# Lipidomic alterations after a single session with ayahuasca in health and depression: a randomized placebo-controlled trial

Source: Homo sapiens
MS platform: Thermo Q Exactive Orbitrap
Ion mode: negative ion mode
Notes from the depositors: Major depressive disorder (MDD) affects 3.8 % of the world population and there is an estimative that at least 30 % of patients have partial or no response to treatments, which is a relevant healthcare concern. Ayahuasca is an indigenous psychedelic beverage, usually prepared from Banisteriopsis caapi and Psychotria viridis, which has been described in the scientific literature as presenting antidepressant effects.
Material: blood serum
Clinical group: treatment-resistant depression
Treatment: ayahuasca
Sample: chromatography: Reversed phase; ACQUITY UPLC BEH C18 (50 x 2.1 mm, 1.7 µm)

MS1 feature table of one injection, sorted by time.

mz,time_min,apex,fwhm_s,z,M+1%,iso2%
215.1651,4.77,6.6e4,37,-,-,-
217.0887,4.78,1.2e5,37,-,-,-
136.8630,4.78,6.9e4,23,-,-,-
418.9674,4.78,6.6e4,30,-,-,-
307.2641,4.79,2.4e5,4,-,-,-
240.9453,4.79,7.0e4,32,-,-,-
182.9884,4.79,6.8e4,8,-,-,-
300.0808,4.80,1.1e5,24,-,-,-
526.3147,4.80,8.6e4,10,-,-,-
319.0336,4.80,7.0e4,14,-,-,-
298.2468,4.80,7.0e4,7,-,-,-
300.2625,4.82,8.7e4,11,-,-,-
381.3372,4.82,8.5e4,45,-,-,-
172.1060,4.82,7.2e4,30,-,-,-
459.2603,4.82,6.9e4,3,-,-,-
225.1133,4.84,8.8e4,46,-,-,-
435.8608,4.84,7.6e4,14,-,-,-
141.0244,4.85,1.1e5,77,-,-,-
418.9130,4.85,1.0e5,47,-,-,-
171.0663,4.85,8.5e4,9,-,-,-
140.9719,4.87,1.3e5,39,-,-,-
259.1187,4.87,7.6e4,54,-,-,-
259.1552,4.88,7.4e4,44,-,-,-
626.3455,4.89,8.7e4,6,-,-,-
142.9097,4.89,7.2e4,8,-,-,-
137.0356,4.89,6.8e4,8,-,-,-
816.5765,4.90,2.8e5,87,-,-,-
655.4215,4.90,7.9e4,4,-,-,-
241.1445,4.92,9.7e4,67,-,-,-
129.0194,4.92,9.7e4,50,-,-,-
257.1030,4.92,7.6e4,22,-,-,-
213.1135,4.92,6.5e4,34,-,-,-
197.9631,4.93,1.7e5,43,-,-,-
442.9795,4.93,1.3e5,14,-,-,-
217.0171,4.93,1.2e5,3,-,-,-
155.1077,4.93,9.5e4,36,-,-,-
141.0111,4.94,2.5e5,35,-,-,-
146.9599,4.94,1.4e5,21,-,-,-
141.0625,4.94,1.2e5,23,-,-,-
520.2809,4.94,9.4e4,9,-,-,-
